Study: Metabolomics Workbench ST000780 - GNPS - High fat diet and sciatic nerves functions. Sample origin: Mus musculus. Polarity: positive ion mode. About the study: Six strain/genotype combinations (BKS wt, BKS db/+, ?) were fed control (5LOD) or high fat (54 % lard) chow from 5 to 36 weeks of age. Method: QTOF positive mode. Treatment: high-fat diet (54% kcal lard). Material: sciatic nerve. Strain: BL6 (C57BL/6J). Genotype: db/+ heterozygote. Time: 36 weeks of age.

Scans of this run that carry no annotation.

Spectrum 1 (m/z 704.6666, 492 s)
m/z	Relative intensity
59.0630	428
60.0646	27
184.0721	82
264.2622	22
265.2474	29
313.2755	35
340.2916	37
419.2447	25
419.2598	36
563.5414	27
628.5901	90
669.5773	39
669.6116	25
704.6600	999

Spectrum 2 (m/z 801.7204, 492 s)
m/z	Relative intensity
125.0002	45
184.0738	999
621.6208	75
660.5974	210
783.6754	363
799.1082	59

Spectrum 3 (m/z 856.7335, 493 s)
m/z	Relative intensity
59.0631	33
264.2683	39
600.6050	23
618.6157	90
657.6328	16
658.6392	53
659.5958	43
675.6469	19
676.6492	83
694.6640	23
780.6699	216
798.6827	59
838.7007	267
856.7292	999

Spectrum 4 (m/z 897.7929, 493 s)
m/z	Relative intensity
264.2711	108
479.3567	60
600.5956	97
618.6174	456
636.6207	57
712.6281	114
780.6706	999
798.6801	536
810.5999	40
810.6698	54
837.6474	41
839.6986	100

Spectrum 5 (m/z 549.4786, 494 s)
m/z	Relative intensity
107.0501	213
108.0533	63
149.0603	537
150.0632	192
163.1113	84
164.1150	42
167.0707	295
168.0739	110
205.1227	43
419.3521	345
420.3554	943
475.4143	214
476.4179	999
532.4793	211

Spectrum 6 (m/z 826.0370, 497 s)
m/z	Relative intensity
262.2521	123
263.2570	73
627.6263	109
644.6374	61
645.6354	431
663.6440	52
807.6877	999

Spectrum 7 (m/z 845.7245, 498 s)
m/z	Relative intensity
264.2689	94
618.6174	83
630.6158	300
632.6335	63
648.6262	464
666.6390	74
810.6765	999
828.6871	266

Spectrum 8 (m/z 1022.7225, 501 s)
m/z	Relative intensity
116.9669	20
184.0714	23
195.0361	321
630.6076	16
630.6250	21
648.6259	64
794.6996	21
810.6848	161
812.7130	13
828.7005	280
850.6708	77
864.6458	16
1019.3964	16
1022.7197	999

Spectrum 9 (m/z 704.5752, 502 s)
m/z	Relative intensity
261.2196	20
263.2354	24
405.3006	76
405.9904	21
407.3140	470
409.3315	96
599.5009	351
669.5526	26
687.5547	117
704.5803	999

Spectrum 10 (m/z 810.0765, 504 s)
m/z	Relative intensity
184.0681	357
264.2697	547
313.2705	999
341.3016	912
390.2845	396
395.3486	210
419.3518	253
419.3750	235
421.3666	605
579.5297	904
630.6091	677
630.6393	259
648.6278	809
792.6519	671

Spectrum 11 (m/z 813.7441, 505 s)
m/z	Relative intensity
184.0741	72
252.2691	47
264.2682	182
265.2716	140
282.2798	61
603.6247	82
614.6208	102
615.6227	336
617.6398	95
632.6304	302
633.6318	758
651.6439	145
795.6823	999
797.5356	67

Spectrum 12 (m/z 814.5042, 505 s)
m/z	Relative intensity
184.0739	54
264.2688	153
265.2722	145
266.2756	56
615.6248	77
616.6284	179
632.6306	95
633.6349	227
634.6371	508
652.6484	80
795.6853	102
796.6868	999

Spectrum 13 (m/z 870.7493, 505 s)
m/z	Relative intensity
59.0636	73
184.0739	45
264.2690	60
614.6197	62
632.6317	239
650.6408	41
794.6825	526
812.6945	157
867.9512	24
870.7404	999

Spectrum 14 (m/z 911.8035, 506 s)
m/z	Relative intensity
264.2692	108
492.3722	58
493.3756	78
614.6222	112
632.6317	403
650.6420	60
794.6835	999
812.6940	551
851.6493	50
911.7966	535

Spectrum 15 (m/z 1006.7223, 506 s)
m/z	Relative intensity
116.9687	19
195.0363	297
264.2694	38
614.6191	40
632.6309	156
650.6455	28
794.6820	458
812.6893	225
1006.7209	999

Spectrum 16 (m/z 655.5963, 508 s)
m/z	Relative intensity
59.0626	450
355.2834	80
356.2880	97
381.2998	132
382.3028	192
383.3143	28
384.3200	44
409.3290	21
410.3342	48
550.4904	143
578.5210	107
655.5874	999

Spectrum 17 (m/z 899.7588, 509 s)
m/z	Relative intensity
184.0728	106
264.2686	113
614.6230	90
632.6328	332
650.6386	79
676.6648	54
714.6458	107
720.6859	54
794.6831	999
812.6944	491
839.6876	247
841.7138	518
882.7427	44
899.7632	534

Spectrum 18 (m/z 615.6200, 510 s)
m/z	Relative intensity
313.2735	199
314.2772	204
341.3047	194
342.3082	235
579.5333	76
580.5337	999
581.5479	42
581.9107	43
582.1151	79
582.3029	43
582.4805	41
598.5468	54

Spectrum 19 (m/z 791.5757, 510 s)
m/z	Relative intensity
116.9680	51
184.0726	77
195.0355	999
606.5519	115

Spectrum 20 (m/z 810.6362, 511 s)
m/z	Relative intensity
184.0731	31
264.2671	47
392.2910	75
419.3513	205
421.3643	42
423.3808	24
493.3853	26
612.6036	23
630.6171	92
648.6231	16
669.6121	80
751.5250	16
792.6672	179
810.6326	999

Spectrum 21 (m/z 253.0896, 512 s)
m/z	Relative intensity
59.0631	436
116.9684	717
134.9791	48
195.0365	999
253.0885	107

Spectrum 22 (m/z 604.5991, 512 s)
m/z	Relative intensity
252.2685	48
264.2679	359
282.2803	50
340.3638	17
586.5931	122
604.5976	999

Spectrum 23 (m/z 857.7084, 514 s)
m/z	Relative intensity
184.0738	999
185.0770	143
195.0358	156
660.6630	49
676.6568	74
677.6603	519
678.6736	107
687.6291	43
694.6758	120
695.6725	864
716.6553	40
797.6284	60
840.7282	118
854.9279	75

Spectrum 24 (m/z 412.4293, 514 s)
m/z	Relative intensity
72.0820	15
232.9843	18
324.3262	308
338.3406	53
341.3546	38
352.0390	17
395.3971	163
412.4260	999

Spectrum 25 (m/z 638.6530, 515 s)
m/z	Relative intensity
59.0629	155
267.2643	29
313.2729	67
313.2952	27
337.2799	58
339.2889	319
341.3027	217
579.5137	27
579.5333	171
603.5322	423
603.5954	25
620.6074	19
621.5403	73
638.6596	999

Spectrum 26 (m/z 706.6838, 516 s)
m/z	Relative intensity
263.2368	53
407.3145	929
409.3306	864
435.3464	103
573.4839	91
601.5182	999
689.5696	151

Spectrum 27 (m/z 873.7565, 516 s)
m/z	Relative intensity
184.0736	307
185.0772	45
658.6472	43
676.6594	78
688.6298	101
694.6688	65
815.6984	999
838.7084	183
856.7223	142

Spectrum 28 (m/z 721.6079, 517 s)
m/z	Relative intensity
59.0628	168
184.0726	11
321.2102	30
323.2240	10
580.5228	10
606.5519	125
622.6046	10
661.5054	35
721.6041	999

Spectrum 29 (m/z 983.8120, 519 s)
m/z	Relative intensity
280.2634	87
282.2792	430
308.2953	210
561.5209	122
587.5402	326
589.5583	47
700.5253	81
789.6211	261
844.6812	93
966.7823	999
983.8162	146

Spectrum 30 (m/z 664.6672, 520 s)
m/z	Relative intensity
59.0635	131
264.2696	241
278.2827	30
282.2793	85
341.2988	42
549.4799	46
606.6144	41
616.6247	26
616.6600	30
628.6381	64
629.5283	86
646.6456	527
647.5488	31
664.6716	999

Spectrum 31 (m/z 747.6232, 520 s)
m/z	Relative intensity
59.0629	133
184.0741	45
185.0764	10
562.4169	7
605.5519	7
606.5557	104
630.6013	13
630.6383	5
648.6219	12
730.5968	9
745.2245	11
747.6178	999

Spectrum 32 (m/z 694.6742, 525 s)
m/z	Relative intensity
263.2372	53
395.3159	365
397.3319	586
409.3328	48
421.3310	767
423.3467	197
575.5038	999
579.5313	228
589.5186	62
603.5333	95
676.6633	61

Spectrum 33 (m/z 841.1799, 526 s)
m/z	Relative intensity
184.0736	356
264.2679	110
292.2997	281
642.6518	114
660.6619	460
661.6640	149
778.6042	145
781.6233	71
807.5869	82
815.6942	511
822.7135	999
823.7203	347
837.6782	799
841.1761	152

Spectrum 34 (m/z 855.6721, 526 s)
m/z	Relative intensity
184.0737	176
683.5933	74
714.6405	150
807.5844	126
844.6743	999
845.6802	71
855.6703	512

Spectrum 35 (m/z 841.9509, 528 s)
m/z	Relative intensity
184.0741	84
264.2693	101
265.2727	64
292.3008	46
643.6580	125
660.6644	66
661.6685	420
679.6760	58
823.7206	999

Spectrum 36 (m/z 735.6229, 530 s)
m/z	Relative intensity
59.0636	219
184.0738	815
185.0765	151
282.2796	949
339.2881	999
718.5396	742

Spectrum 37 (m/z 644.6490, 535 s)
m/z	Relative intensity
341.3052	170
342.3087	288
343.3117	214
607.5661	97
608.5680	105
609.5682	999
611.1879	47
627.5818	48

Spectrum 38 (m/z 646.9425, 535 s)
m/z	Relative intensity
342.3074	62
343.3119	93
344.3148	70
609.5712	132
611.5773	999

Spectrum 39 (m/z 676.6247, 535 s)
m/z	Relative intensity
217.1946	41
264.2691	74
292.2974	119
297.2570	78
315.2652	152
389.3029	339
391.3196	73
640.6436	69
641.5921	291
658.6431	513
659.5943	999
676.6234	227

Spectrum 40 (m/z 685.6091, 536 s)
m/z	Relative intensity
59.0625	999
60.0654	116
341.3056	108
383.3141	87
384.3175	176
385.3189	182
386.3211	138
410.3332	238
411.3361	355
412.3439	214
579.5217	235
580.5299	504
607.5654	439
608.5674	776

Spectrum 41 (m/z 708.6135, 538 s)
m/z	Relative intensity
265.2523	45
409.3303	999
411.3464	87
435.3461	104
575.5018	128
603.5330	678
708.6100	544

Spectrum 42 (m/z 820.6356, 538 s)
m/z	Relative intensity
116.9676	52
184.0725	54
195.0356	999
196.0386	157
521.4196	41

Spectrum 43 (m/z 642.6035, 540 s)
m/z	Relative intensity
267.2685	73
341.3035	537
605.6225	64
607.5612	999
608.5995	97
608.6277	45
608.9689	79
609.0099	44
609.1773	131
609.3684	146
609.5543	99
609.7603	41
625.5742	67
642.5993	77

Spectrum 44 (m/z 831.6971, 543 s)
m/z	Relative intensity
689.6432	141
690.6442	999

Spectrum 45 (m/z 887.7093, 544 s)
m/z	Relative intensity
184.0735	41
339.2902	298
340.2931	192
425.3987	304
426.4023	336
689.6435	173
690.6465	999
707.6531	48
708.6567	282
870.7192	47
880.6694	63

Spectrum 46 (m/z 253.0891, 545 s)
m/z	Relative intensity
59.0631	441
116.9689	705
134.9793	52
195.0368	999
253.0892	111

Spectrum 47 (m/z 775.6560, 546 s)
m/z	Relative intensity
59.0629	117
59.0738	24
184.0725	305
504.3419	29
601.5181	25
602.5128	38
603.5198	38
604.4979	29
604.5404	57
634.5873	110
660.5997	132
757.6034	29
773.1274	29
775.6522	999

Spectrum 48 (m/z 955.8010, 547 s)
m/z	Relative intensity
184.0736	68
728.4948	34
760.5787	54
761.5798	252
894.6962	81
895.6885	413
896.7180	41
897.7095	803
955.8005	999

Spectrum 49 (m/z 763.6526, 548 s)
m/z	Relative intensity
59.0626	153
184.0735	238
185.0729	57
186.0780	25
310.3132	166
339.2885	127
339.3071	42
466.3771	29
575.4858	16
601.4995	13
728.5361	37
746.5464	64
746.5682	134
763.6491	999

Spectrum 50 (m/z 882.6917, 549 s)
m/z	Relative intensity
184.0733	253
741.6737	38
823.6135	56
833.6090	35
870.6940	232
872.7046	674
873.7100	802
874.7134	699
875.7211	198
882.6841	999

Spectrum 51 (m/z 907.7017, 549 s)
m/z	Relative intensity
184.0715	26
574.4874	26
576.5084	29
724.6356	27
737.6451	32
766.6867	37
848.6251	53
849.7012	106
856.7443	52
861.6376	31
872.7224	35
894.6895	254
898.7252	69
907.6969	999

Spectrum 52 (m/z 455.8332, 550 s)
m/z	Relative intensity
321.2094	999
339.2200	82
407.3167	152
455.8322	222

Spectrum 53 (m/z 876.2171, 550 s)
m/z	Relative intensity
184.0730	999
185.0756	337
186.0768	236
689.6444	53
690.6470	215
691.6458	99
858.6903	57
872.7098	157
873.7025	139
876.2081	71

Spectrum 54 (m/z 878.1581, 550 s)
m/z	Relative intensity
184.0733	999
185.0785	317
504.3468	278
689.6422	330
822.6027	295
842.7213	340
858.6953	334
859.6836	427
859.7120	608
860.6848	692
861.7055	318
872.7180	282
873.7046	588
874.7151	753

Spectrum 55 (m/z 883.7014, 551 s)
m/z	Relative intensity
184.0732	116
711.6233	73
835.6171	127
872.7068	999
873.7116	66
883.6989	136

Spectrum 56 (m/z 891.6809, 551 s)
m/z	Relative intensity
504.3470	76
573.4847	24
574.4938	43
575.5023	26
576.5079	54
590.4541	77
600.5068	33
602.5247	51
689.6420	33
707.5013	45
856.7428	192
872.7060	55
874.7504	49
891.6839	999

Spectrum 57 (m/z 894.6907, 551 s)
m/z	Relative intensity
146.9819	13
184.0726	7
689.6412	34
711.6235	102
835.6160	163
891.8124	14
894.6863	999

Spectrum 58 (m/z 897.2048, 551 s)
m/z	Relative intensity
184.0725	464
691.6568	109
711.6202	319
712.6234	171
713.6351	444
835.6108	301
836.6207	121
837.6271	518
861.6353	111
872.7098	583
873.7152	505
894.6923	999
895.6918	651
897.2037	191

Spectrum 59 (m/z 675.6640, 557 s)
m/z	Relative intensity
360.3521	365
640.6254	999
642.2863	52
658.6382	50
675.6606	100

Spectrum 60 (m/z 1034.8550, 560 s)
m/z	Relative intensity
572.5345	66
574.5549	82
590.5485	57
592.5638	60
894.6908	155
1016.8462	999
1034.8497	424
